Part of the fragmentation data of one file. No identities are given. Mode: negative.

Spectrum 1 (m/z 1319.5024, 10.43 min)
dominant (>60%):
300.8640, 318.8765, 336.8873
major (25-60%):
216.9296
minor (5-25%):
96.9695, 107.1384, 349.7426, 537.4730, 640.5455, 855.5656, 1071.7987, 1101.1082

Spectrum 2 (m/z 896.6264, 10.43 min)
dominant (>60%):
96.9696
major (25-60%):
78.9587
trace (<5%):
85.9260, 391.3590, 466.3700, 581.3570, 609.5902, 693.0242, 727.7383, 831.9671

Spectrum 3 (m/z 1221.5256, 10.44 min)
dominant (>60%):
300.8661, 318.8770
major (25-60%):
336.8903
minor (5-25%):
96.9698, 578.5179, 596.9692

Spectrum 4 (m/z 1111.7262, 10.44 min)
dominant (>60%):
78.9585, 152.9958, 155.8286, 281.2498, 381.7821, 794.2227, 916.8033, 940.4084
major (25-60%):
90.9385, 268.1761, 282.9992, 502.4703, 622.7349, 1108.4547

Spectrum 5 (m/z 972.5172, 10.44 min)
dominant (>60%):
307.2646
major (25-60%):
754.5798
minor (5-25%):
96.9696, 155.8218, 175.9987, 186.2109, 262.1606, 263.7067, 305.0151, 345.3860, 464.3149, 874.5240

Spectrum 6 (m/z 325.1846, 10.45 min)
dominant (>60%):
325.1845
trace (<5%):
109.9639, 156.9171, 183.0126, 212.9098, 240.2367, 289.8664

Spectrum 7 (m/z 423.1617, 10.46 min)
dominant (>60%):
325.1848
minor (5-25%):
325.9648
trace (<5%):
53.9275, 126.0567, 148.0801, 193.9388, 237.0085, 374.4177

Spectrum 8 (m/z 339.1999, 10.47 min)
dominant (>60%):
339.2001
trace (<5%):
96.9697, 200.9227, 202.1844, 222.9749

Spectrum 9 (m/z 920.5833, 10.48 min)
dominant (>60%):
305.2489
major (25-60%):
337.3120
minor (5-25%):
96.9696, 822.6002
trace (<5%):
124.1392, 158.1927, 176.9358, 240.1589, 416.0051

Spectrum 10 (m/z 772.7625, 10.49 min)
dominant (>60%):
442.8077, 460.8187, 478.8320
major (25-60%):
281.2492
minor (5-25%):
53.9398, 78.9587, 96.9698, 126.8936, 129.8667, 134.9994, 194.8362, 308.8262, 310.1490, 424.8000, 478.7675

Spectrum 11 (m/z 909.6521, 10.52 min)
dominant (>60%):
96.9697
major (25-60%):
78.9587
minor (5-25%):
797.6589
trace (<5%):
72.9686, 100.0933, 113.8697, 150.1185, 526.1147, 586.2380, 729.0073

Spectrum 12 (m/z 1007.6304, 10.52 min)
dominant (>60%):
96.9695
minor (5-25%):
78.9588, 254.1075, 449.3748, 508.7090, 577.9249, 655.4916, 797.6647, 909.6556

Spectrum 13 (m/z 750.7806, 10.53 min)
dominant (>60%):
456.8473
major (25-60%):
96.9698, 318.8733, 420.8270, 438.8354
minor (5-25%):
60.9161, 176.9357, 181.9361, 194.9468, 198.9171, 216.9287, 354.3095, 402.8122

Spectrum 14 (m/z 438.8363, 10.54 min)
dominant (>60%):
96.9696, 300.8670
minor (5-25%):
78.9589, 117.1311

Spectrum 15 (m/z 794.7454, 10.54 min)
dominant (>60%):
544.7547
major (25-60%):
116.9350, 119.8828, 125.9361, 170.0945, 204.2346, 314.8336, 513.1456, 514.3506

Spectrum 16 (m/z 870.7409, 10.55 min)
dominant (>60%):
152.9958, 365.3426
major (25-60%):
78.9587, 281.2480, 339.3260, 478.8279, 501.3335, 783.5979
minor (5-25%):
62.0295, 96.9697, 149.1649, 333.2803, 350.0590, 424.7942, 519.3441, 576.8096

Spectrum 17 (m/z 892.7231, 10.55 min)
dominant (>60%):
598.7883
major (25-60%):
123.9974, 162.1310, 380.8685, 411.0427, 515.1417, 580.7738, 600.4263
minor (5-25%):
75.9029, 91.1231

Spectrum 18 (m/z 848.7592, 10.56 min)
dominant (>60%):
194.9464, 456.8469
major (25-60%):
305.2494, 438.8332, 786.0244
minor (5-25%):
82.0710, 330.8775, 409.4852

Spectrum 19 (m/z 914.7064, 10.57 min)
dominant (>60%):
96.9692, 191.7791, 315.6934, 445.4611

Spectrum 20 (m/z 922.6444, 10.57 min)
dominant (>60%):
96.9696
major (25-60%):
78.9586
minor (5-25%):
849.3466
trace (<5%):
146.8793, 189.8368, 598.4404

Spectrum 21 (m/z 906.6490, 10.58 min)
dominant (>60%):
96.9697
major (25-60%):
78.9588
trace (<5%):
98.9834, 161.9007, 280.0468, 381.4500, 461.1404, 583.6113

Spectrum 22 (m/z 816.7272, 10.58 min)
dominant (>60%):
60.9023, 251.2432, 280.7099, 394.3318, 500.8266

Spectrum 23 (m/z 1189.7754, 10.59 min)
dominant (>60%):
152.9958
major (25-60%):
279.2334, 281.2491, 435.2517, 1189.7739
minor (5-25%):
415.2242, 697.4820
trace (<5%):
89.8751, 96.9699, 130.8657, 159.2072, 171.0068, 398.7125, 417.2401, 433.2370, 547.3038, 718.0853, 807.9672, 855.6170, 903.3427, 1139.5266, 1181.6663

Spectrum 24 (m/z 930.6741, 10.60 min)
dominant (>60%):
600.7196, 636.7848, 680.6830, 698.6912, 734.7120
major (25-60%):
820.4195

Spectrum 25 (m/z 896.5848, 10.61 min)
dominant (>60%):
281.2487
major (25-60%):
337.3118, 798.6057
minor (5-25%):
309.2795, 365.3427
trace (<5%):
65.0318, 96.9701, 106.0518, 307.2634, 409.1444, 755.4590, 771.7925, 800.4061, 829.4200, 885.8817

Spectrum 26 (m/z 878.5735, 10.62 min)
dominant (>60%):
333.2806
minor (5-25%):
464.3151, 780.5920
trace (<5%):
78.9588, 82.9509, 88.9825, 96.9698, 140.0123, 154.8718, 161.1877, 172.0042, 313.0438, 334.2846, 382.0918, 446.3022, 553.4466

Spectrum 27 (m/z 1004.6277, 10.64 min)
dominant (>60%):
96.9697
major (25-60%):
78.9585
minor (5-25%):
167.8323, 176.9350, 180.8252, 192.8370, 194.9472, 278.7533, 333.8389, 389.3298, 511.3402, 1002.9028

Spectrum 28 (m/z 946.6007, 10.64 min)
dominant (>60%):
303.2327, 365.3427
major (25-60%):
848.6212
minor (5-25%):
259.2426, 456.8470
trace (<5%):
91.0840, 164.9283, 196.0384, 524.4329, 682.9703

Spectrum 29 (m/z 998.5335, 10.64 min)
dominant (>60%):
333.2805
major (25-60%):
780.5930
minor (5-25%):
96.9698, 198.9173, 900.5488
trace (<5%):
84.0498, 192.7887, 500.8010, 539.0970, 781.5806

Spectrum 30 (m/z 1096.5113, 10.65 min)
dominant (>60%):
333.2793, 900.5554
major (25-60%):
198.9179, 216.9285, 780.5961
minor (5-25%):
78.9441, 96.9696, 105.8675, 118.0568, 146.1808, 164.1376, 194.2191, 286.0542, 288.1152, 385.3366, 528.3991, 743.3806, 1051.8623, 1082.0615

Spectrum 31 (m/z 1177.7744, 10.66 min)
dominant (>60%):
152.9960
major (25-60%):
267.2332
minor (5-25%):
83.0268, 85.9186, 281.2484, 435.2491, 513.0835, 596.7017, 685.4827, 730.9932, 854.9077, 1177.7627

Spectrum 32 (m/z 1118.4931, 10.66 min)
dominant (>60%):
333.2794
major (25-60%):
780.5980
minor (5-25%):
96.9696, 198.9174, 207.2338, 216.9288, 243.1058, 300.8676, 305.9629, 430.9164, 597.8781, 601.3773

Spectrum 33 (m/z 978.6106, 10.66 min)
dominant (>60%):
96.9696
major (25-60%):
176.9359
minor (5-25%):
78.9587, 194.9467, 257.8202, 272.2847, 395.6845, 648.3386

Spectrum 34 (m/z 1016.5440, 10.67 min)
dominant (>60%):
281.2486
major (25-60%):
337.3116, 798.6049
minor (5-25%):
72.9450, 115.9011, 209.9844, 555.4315, 846.3765, 1011.4008

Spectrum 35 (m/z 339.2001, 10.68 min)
dominant (>60%):
339.2002
trace (<5%):
58.9895, 69.8976, 78.8865, 124.8705

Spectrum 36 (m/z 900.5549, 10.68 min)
dominant (>60%):
333.2794
major (25-60%):
780.5954
minor (5-25%):
91.9910, 96.9696, 154.2020, 177.9375, 196.1821, 589.5085, 755.5563, 781.6115

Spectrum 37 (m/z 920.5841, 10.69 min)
dominant (>60%):
303.2332
major (25-60%):
339.3282, 822.6045
minor (5-25%):
72.8863, 96.9694, 425.3883, 443.2676

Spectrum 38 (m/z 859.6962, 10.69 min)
dominant (>60%):
800.6769
major (25-60%):
168.0431
minor (5-25%):
78.9589, 81.8736, 96.9700, 99.1099, 217.9691, 305.0694, 327.7505, 397.9672

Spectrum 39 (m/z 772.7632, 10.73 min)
dominant (>60%):
281.2487, 442.8063, 460.8181
major (25-60%):
96.9699, 424.7938, 478.8300
minor (5-25%):
79.9355, 91.0753, 176.9360, 194.9467, 309.2813, 311.2961, 472.3990, 486.6637, 516.9650, 522.7733, 539.3492, 556.4544, 576.8080, 594.3755, 613.6475

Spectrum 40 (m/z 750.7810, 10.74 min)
dominant (>60%):
456.8465
major (25-60%):
420.8252, 438.8341
minor (5-25%):
53.9169, 90.9705, 96.9695, 176.9361, 194.9472, 198.9193, 216.9286, 318.8763, 494.9491

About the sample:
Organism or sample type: Homo sapiens
MS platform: Thermo Q Exactive Orbitrap
Study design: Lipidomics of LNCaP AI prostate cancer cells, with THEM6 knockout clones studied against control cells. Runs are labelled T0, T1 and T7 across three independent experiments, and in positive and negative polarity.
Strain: LNCaP AI
Material: LNCaP AI cells
Method: negative polarity, reversed-phase C18
Extract: butanol-methanol (1:1)
Sample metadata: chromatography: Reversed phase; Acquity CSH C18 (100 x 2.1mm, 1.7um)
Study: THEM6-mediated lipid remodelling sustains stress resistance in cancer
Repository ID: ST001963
